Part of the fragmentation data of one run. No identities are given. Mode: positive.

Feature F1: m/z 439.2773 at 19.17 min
93.0679/12
95.0902/14
109.0992/20
131.0880/14
135.1165/25
137.0580/24
149.1295/13
159.1169/12
161.1337/15
173.1316/11
177.0559/100
178.0592/15
203.1796/13
241.1186/12
245.2191/17
315.2342/12
393.2697/13
411.2850/36

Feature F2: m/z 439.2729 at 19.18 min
81.0712/10
95.0843/10
119.0802/7
133.1001/12
135.1156/7
137.0598/19
145.1001/11
159.1134/9
161.1324/15
173.1272/7
177.0550/100
178.0561/8
195.0704/11
255.1395/8
315.2310/10
393.2768/10
411.2924/28
439.2743/10

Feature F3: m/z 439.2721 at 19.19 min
81.0690/14
91.0533/12
95.0834/14
105.0712/16
109.0985/15
121.0987/17
133.1041/12
135.1169/14
137.0614/21
149.1321/15
175.1492/12
177.0562/100
195.0639/23
287.2325/14
315.2289/13
393.2720/12
411.2889/49
412.2821/14

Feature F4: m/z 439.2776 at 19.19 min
81.0690/12
93.0700/13
95.0855/16
105.0686/12
119.0855/11
121.1014/11
133.1035/13
137.0592/18
145.0298/12
177.0558/100
178.0589/12
195.0676/20
245.2208/12
309.1795/11
315.2287/12
393.2852/14
411.2906/36
439.2825/31

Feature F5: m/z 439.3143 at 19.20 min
81.0673/12
91.0561/11
93.0684/9
107.0857/13
117.0277/9
121.1034/10
133.0978/10
137.0599/14
143.0841/14
145.0300/9
149.1312/11
161.1356/10
177.0553/100
178.0564/14
255.1346/11
393.2952/11
411.2839/38
412.2957/10

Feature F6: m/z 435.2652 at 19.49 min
117.0323/4
145.0336/13
177.0554/100
178.0576/15
242.1619/4
283.1208/3

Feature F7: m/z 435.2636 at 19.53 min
145.0300/11
177.0547/100
178.0578/16

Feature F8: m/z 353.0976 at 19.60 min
135.0451/100
136.0455/10
137.0569/3
149.0232/24
150.0273/4
173.0456/3
201.0533/4
323.0841/7

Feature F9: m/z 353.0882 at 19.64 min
135.0434/100
136.0475/10
149.0236/15
173.0555/5
203.0753/4
323.0797/8
324.1002/4

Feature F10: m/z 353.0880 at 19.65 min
135.0443/100
136.0470/12
149.0235/23
323.0936/9

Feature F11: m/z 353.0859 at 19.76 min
135.0442/100
136.0500/9
149.0236/11
201.0531/3
203.0754/4
323.0935/10

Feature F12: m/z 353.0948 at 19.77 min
135.0440/100
136.0473/12
149.0233/24
203.0700/6
323.0907/8

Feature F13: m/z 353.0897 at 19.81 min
135.0436/100
136.0477/14
149.0254/13
173.0576/5
203.0691/6
323.0885/9

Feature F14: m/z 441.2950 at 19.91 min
81.0681/9
95.0858/15
109.0980/10
121.0990/11
137.0602/22
138.0618/7
177.0521/100
178.0520/9
187.0763/16
188.0795/7
195.0674/8
263.2368/24
264.2326/8
305.2464/7
395.2992/8
413.3019/38
414.2975/9
423.2732/9

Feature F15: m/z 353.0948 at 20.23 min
135.0450/100
136.0465/11
143.0466/4
149.0240/18
173.0639/5
201.0603/3
203.0726/5
323.0800/5

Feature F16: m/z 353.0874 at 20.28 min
135.0432/100
136.0477/13
149.0243/18
151.0360/3
173.0594/6
323.0906/9

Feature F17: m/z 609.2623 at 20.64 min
591.2460/16
592.2457/5
609.2664/100

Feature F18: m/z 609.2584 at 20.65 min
105.0672/31
425.3793/37
591.2848/100
592.2562/63

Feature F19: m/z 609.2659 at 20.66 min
95.0866/3
198.1385/4
531.2687/4
591.2611/16
592.2592/6
609.2678/100

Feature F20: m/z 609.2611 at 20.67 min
275.2751/30
591.2709/100
592.2664/64

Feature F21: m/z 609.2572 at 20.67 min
221.2038/18
393.0858/17
591.2523/100
592.2659/29

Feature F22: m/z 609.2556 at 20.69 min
531.2352/27
550.2494/28
552.3004/27
560.2543/28
591.2554/100
592.2627/28
592.3466/30

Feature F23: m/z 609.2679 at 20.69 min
549.2070/5
591.2549/23
591.3191/10
592.2732/6
609.2770/100

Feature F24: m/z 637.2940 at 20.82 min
337.0896/5
393.1051/8
525.1735/7
581.2427/100
582.2383/26
582.3300/21
600.2979/6
637.3024/93

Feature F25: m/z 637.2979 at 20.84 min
397.2981/5
459.1505/7
525.1774/11
581.2446/77
581.4999/6
582.2538/28
583.2570/6
637.3024/100

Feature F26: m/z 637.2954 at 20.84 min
393.0858/8
525.1975/8
526.1787/7
581.2409/100
582.2499/26
583.2394/8

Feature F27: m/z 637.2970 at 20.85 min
93.0724/6
393.0915/6
525.1744/7
526.1593/5
581.2387/82
581.4458/5
582.2353/19
583.2552/7
637.3036/100

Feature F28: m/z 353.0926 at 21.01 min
135.0453/100
136.0442/17
149.0237/18
173.0542/5
323.0906/13

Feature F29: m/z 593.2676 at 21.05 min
591.2446/9
593.2738/100

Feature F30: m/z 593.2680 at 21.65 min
483.2650/64
533.2596/100
534.2685/58

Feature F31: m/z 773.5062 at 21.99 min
83.9091/5
135.1171/6
165.1439/6
184.0758/6
257.1800/6
259.2068/22
261.2239/8
333.2458/20
335.2487/24
336.2782/6
395.9514/7
593.5394/6
609.4276/7
611.4614/100
612.4689/37
613.4765/8
755.4986/6
773.5129/19

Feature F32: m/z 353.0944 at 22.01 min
135.0441/100
136.0453/11
136.0847/5
149.0244/20
201.0669/4
323.0968/7

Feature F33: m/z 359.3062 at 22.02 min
57.0694/12
67.0550/32
69.0689/11
71.0855/82
81.0684/45
83.0844/41
85.1015/72
95.0857/100
97.1011/34
99.1176/17
109.1006/48
111.1191/10
123.1167/24
137.1316/14
141.1629/8
267.2690/22
285.2872/8
341.3043/23

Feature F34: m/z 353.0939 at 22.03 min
135.0439/100
136.0463/11
137.0637/5
143.0482/3
149.0224/29
173.0562/6
203.0815/4
323.0916/11

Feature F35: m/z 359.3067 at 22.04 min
67.0537/17
69.0685/25
71.0854/75
81.0696/38
83.0855/29
85.1008/100
86.1040/10
95.0854/84
97.1020/35
99.1169/17
109.1007/42
111.1158/21
113.1336/9
123.1183/16
267.2655/15
285.2780/8
303.2759/8
341.3080/13

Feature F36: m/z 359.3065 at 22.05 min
67.0544/24
69.0687/24
71.0848/100
75.0448/8
81.0703/38
83.0851/26
85.1011/80
86.1037/7
95.0850/73
97.1011/29
99.1159/11
109.1015/30
111.1161/19
113.1308/7
123.1177/17
137.1349/13
267.2681/19
341.3040/11

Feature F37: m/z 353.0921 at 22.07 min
135.0447/100
136.0481/8
149.0215/20
173.0625/3
323.0905/10
353.0954/4

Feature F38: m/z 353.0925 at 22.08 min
135.0441/100
136.0481/10
149.0230/15
201.0523/5
203.0650/4
323.0862/6
353.0946/4

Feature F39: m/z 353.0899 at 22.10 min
135.0433/100
136.0505/11
137.0577/5
147.1202/4
149.0243/14
173.0600/7
323.0866/7

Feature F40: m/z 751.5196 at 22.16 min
175.1473/6
259.2111/25
260.2121/11
313.2694/48
314.2708/8
333.2455/15
403.2470/8
572.4706/6
589.4861/100
589.5620/23
590.4855/32
591.4907/8
631.5052/8
641.4943/7
733.5256/10

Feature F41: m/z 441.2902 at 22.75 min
81.0707/11
83.0833/8
93.0673/8
95.0832/9
97.0972/7
107.0895/8
121.0922/5
123.1178/8
135.1159/6
137.0732/5
145.0268/13
149.1353/6
177.0553/100
178.0557/24
195.0626/20
269.1515/5
350.8737/7

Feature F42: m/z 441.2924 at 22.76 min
79.0539/6
81.0693/12
95.0858/11
97.0985/11
107.0893/10
109.1014/10
111.1152/6
123.1191/7
135.1184/8
145.0270/19
149.1346/7
163.1465/5
177.0537/100
178.0580/23
179.0698/5
195.0620/26
247.2343/6

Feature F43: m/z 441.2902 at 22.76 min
67.0564/9
81.0710/5
83.0970/5
95.0916/5
97.0956/6
107.0863/5
109.1028/17
121.1062/7
123.1217/8
135.1161/6
137.0599/11
145.0348/9
145.1013/5
149.1337/9
177.0555/100
178.0589/14
195.0632/22
413.2864/5

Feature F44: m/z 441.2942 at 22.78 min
79.0533/5
81.0690/14
95.0843/11
109.0997/14
123.1160/10
137.0609/10
145.0314/7
149.1360/5
163.1490/6
177.0552/100
177.1277/8
178.0539/11
195.0635/9
196.0657/5
227.1018/4
263.2332/6
413.2830/6
414.3119/4

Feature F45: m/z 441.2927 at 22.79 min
67.0536/5
81.0728/7
93.0719/5
95.0854/11
97.0983/5
107.0873/7
109.1025/7
121.1004/11
123.1130/4
135.1256/5
137.0576/10
137.1332/10
145.0277/12
149.1291/6
177.0554/100
178.0614/13
195.0617/19
196.0642/6

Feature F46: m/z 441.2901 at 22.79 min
67.0537/7
81.0695/7
83.0854/6
93.0696/7
95.0843/15
109.1047/6
121.0987/7
123.1181/6
135.1139/8
137.0617/12
145.0261/11
149.0596/5
149.1288/5
177.0538/100
178.0589/15
195.0636/22
247.2371/4
413.3091/7

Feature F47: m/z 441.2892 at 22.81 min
67.0539/6
79.0606/4
81.0676/8
83.0869/4
93.0872/4
95.0868/8
107.0837/10
109.1025/10
121.0991/4
123.1150/9
133.1056/4
137.0592/4
145.0308/6
177.0546/100
178.0616/7
183.1076/5
195.0706/12
263.2371/5

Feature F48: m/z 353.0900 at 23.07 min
135.0434/100
135.1024/5
136.0482/12
149.0248/12
150.0240/4
173.0645/7
201.0630/4
203.0651/6
297.2074/4
323.0877/5

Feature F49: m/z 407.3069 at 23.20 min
93.0686/12
105.0909/6
107.0848/21
121.0651/6
123.0423/6
133.0976/12
135.1146/27
161.0957/27
179.1071/100
180.1120/19
197.1273/5

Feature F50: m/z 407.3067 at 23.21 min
93.0714/9
95.0900/6
107.0829/18
119.0761/5
121.0675/6
133.1025/19
135.1152/20
136.1100/5
151.1067/5
161.0964/32
162.0915/10
179.1069/100
180.1098/16
197.1192/5

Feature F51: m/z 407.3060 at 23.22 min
81.0863/5
91.0565/4
93.0691/5
107.0859/15
109.1027/4
121.0648/6
133.0992/43
135.1167/16
137.1024/4
161.0971/32
179.1075/100
180.1109/17
229.2157/5

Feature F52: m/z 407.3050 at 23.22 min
91.0530/4
93.0701/6
107.0864/24
121.0650/6
133.1005/17
135.1164/18
136.1186/3
137.0996/4
161.0957/23
179.1068/100
180.1076/10

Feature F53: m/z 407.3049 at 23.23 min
93.0734/4
107.0861/27
109.0673/3
133.1016/18
135.1178/14
161.0977/15
162.0959/8
179.1057/100
180.1059/15
197.1129/5

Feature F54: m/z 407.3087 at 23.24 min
93.0695/10
105.0689/4
107.0853/20
109.0988/3
121.0677/8
133.1015/25
135.1163/15
151.1156/4
161.0946/25
162.1076/4
179.1070/100
180.1094/14
229.2175/4

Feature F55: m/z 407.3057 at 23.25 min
93.0685/12
107.0863/10
109.1029/3
121.0680/8
133.0995/17
135.1145/15
137.0600/4
151.1171/4
161.0952/33
179.1068/100
180.1132/10
197.1189/4
229.2212/3

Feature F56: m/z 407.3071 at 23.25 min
91.0554/4
93.0698/8
105.0709/4
107.0870/22
121.0661/8
123.0436/4
125.0612/3
133.1018/17
135.1161/15
137.0582/3
151.1178/4
161.0947/35
162.1010/3
179.1064/100
180.1125/11
197.1178/5

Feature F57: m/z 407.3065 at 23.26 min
91.0536/4
93.0711/17
107.0858/20
108.1014/4
121.0681/5
123.1210/3
133.0999/29
135.1180/11
137.0451/3
151.1160/7
161.0964/34
162.1018/4
179.1073/100
180.1068/11
197.1170/4
229.2138/6

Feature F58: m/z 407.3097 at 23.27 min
93.0702/10
107.0862/18
121.0610/4
133.1003/17
135.1146/14
161.0961/29
162.0970/4
179.1060/100
180.1108/9
180.1418/5
197.1169/5
229.2111/3

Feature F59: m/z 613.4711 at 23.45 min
95.0813/37
97.0609/34
109.1049/42
117.0676/31
121.0984/36
149.1369/32
194.1794/30
259.1966/43
261.2231/47
333.2419/55
335.2600/100
336.2703/39
337.2753/33
337.4024/30
355.2878/31
489.3497/32
543.4511/32
595.4484/81

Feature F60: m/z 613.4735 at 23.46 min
67.0539/7
81.0703/5
105.0661/6
109.1072/6
123.1210/7
213.1589/6
259.2044/11
261.2205/14
333.2383/16
335.2574/19
336.2603/5
337.1855/5
337.2749/15
475.3401/5
543.4659/6
595.4674/7
596.4623/7
613.4821/100

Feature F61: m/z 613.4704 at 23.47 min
81.0728/23
95.0860/23
109.1023/26
147.1125/25
161.1295/27
249.1783/19
259.1981/19
259.2296/24
261.2280/24
309.2404/21
317.2515/24
333.2481/57
335.2554/100
337.2845/23
543.4378/27
595.4380/33
595.4975/38
596.4784/26

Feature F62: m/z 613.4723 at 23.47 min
95.0877/6
107.0884/4
109.1018/5
121.0987/7
147.1139/4
159.1092/5
175.1464/5
203.1884/4
243.2136/5
261.2242/6
263.2419/4
333.2421/7
335.2573/20
336.2764/5
337.2724/11
489.3602/4
595.4556/12
613.4775/100

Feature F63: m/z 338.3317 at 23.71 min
69.0690/66
71.0859/36
81.0686/41
83.0857/100
95.0845/32
97.0649/27
97.1008/80
100.0760/22
107.0846/24
109.1015/43
111.0814/40
111.1164/39
114.0920/37
121.1008/40
128.1065/30
135.1181/25
149.1342/23
163.1497/21

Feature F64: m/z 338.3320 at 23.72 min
69.0699/80
71.0850/61
81.0705/40
83.0855/100
85.1007/38
95.0849/67
97.0658/32
97.1015/92
100.0769/29
107.0839/29
109.1017/32
111.0808/42
111.1150/42
114.0915/44
121.1018/38
128.1083/25
135.1155/46
149.1325/26

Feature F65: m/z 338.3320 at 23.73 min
69.0692/82
71.0838/40
81.0687/38
83.0861/100
95.0857/63
97.0629/34
97.1008/77
100.0760/38
107.0843/29
109.1000/26
111.0809/28
111.1170/31
114.0907/52
121.1008/26
125.0968/26
128.1049/37
135.1165/34
149.1312/31

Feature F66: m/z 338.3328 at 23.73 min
69.0693/71
71.0853/46
81.0699/40
83.0863/90
85.1006/25
86.0575/22
95.0857/49
97.0652/22
97.1004/100
100.0761/37
107.0858/19
109.1013/25
111.0802/30
111.1158/37
114.0932/30
121.1002/28
128.1060/25
135.1184/31

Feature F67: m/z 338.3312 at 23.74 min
69.0696/75
71.0854/38
81.0689/38
83.0848/100
86.0592/20
95.0854/76
97.0654/25
97.1005/91
100.0751/29
109.1008/34
111.0814/35
111.1176/32
114.0909/47
121.1012/25
125.0955/22
128.1058/29
135.1174/49
149.1331/26

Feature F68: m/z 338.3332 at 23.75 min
67.0542/17
69.0696/81
71.0861/40
81.0701/39
83.0856/100
85.1014/23
95.0857/39
97.0652/30
97.1015/76
100.0747/34
109.1001/24
111.0812/22
111.1165/32
114.0914/32
121.1019/28
123.1191/15
128.1085/20
135.1160/34

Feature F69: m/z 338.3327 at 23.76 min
69.0691/65
71.0859/48
81.0694/42
83.0845/97
85.1005/28
93.0702/24
95.0855/64
97.0653/30
97.1022/100
100.0746/43
109.1001/20
111.0814/31
111.1191/28
114.0923/44
121.1009/31
128.1053/28
135.1157/21
149.1329/29

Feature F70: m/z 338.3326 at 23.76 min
69.0703/67
71.0859/43
81.0706/42
83.0846/100
85.1002/26
95.0859/51
97.0644/29
97.1005/97
100.0756/28
107.0880/21
109.1022/31
111.0815/30
111.1173/46
114.0919/30
121.1022/22
128.1055/30
135.1166/28
149.1343/21

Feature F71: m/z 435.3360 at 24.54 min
93.0709/7
95.0459/6
107.0858/7
121.0638/11
133.1051/12
135.1167/7
161.0926/24
162.0966/7
179.1062/100
180.1175/12
275.1547/6
417.3925/5

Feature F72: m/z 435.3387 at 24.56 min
91.0516/6
93.0685/11
107.0862/16
121.0634/10
133.0997/18
135.1173/19
137.0981/5
161.0953/29
179.1071/100
179.1707/6
180.1143/13
198.1485/5
257.2485/9
377.2521/4

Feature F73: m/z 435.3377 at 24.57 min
93.0686/5
105.0743/6
107.0861/13
123.0447/4
133.1009/14
134.1014/3
135.1155/15
161.0958/26
179.1065/100
180.1067/12
376.2530/4

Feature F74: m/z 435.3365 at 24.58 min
93.0681/12
107.0841/16
109.0634/4
119.0445/3
133.1014/17
135.1152/10
136.1206/4
137.0576/4
137.0964/5
161.0969/23
179.1080/100
180.1080/18
197.1175/4

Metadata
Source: Eremophila calorhabdos
Acquired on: micrOTOF-Q II
Preparation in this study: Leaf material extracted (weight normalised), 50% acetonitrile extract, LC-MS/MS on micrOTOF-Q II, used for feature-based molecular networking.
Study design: Leaf extracts of 291 species and subspecies of the plant tribe Myoporeae, mainly Eremophila, were profiled by untargeted LC-MS/MS to build a molecular network of chemical diversity. Samples are grouped by phylogenetic clade, leaf traits, pollination, distribution and traditional use. Pooled QC samples are included.
Phylogenetic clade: h14
Setting: eremean
Material: leaf extract
Study: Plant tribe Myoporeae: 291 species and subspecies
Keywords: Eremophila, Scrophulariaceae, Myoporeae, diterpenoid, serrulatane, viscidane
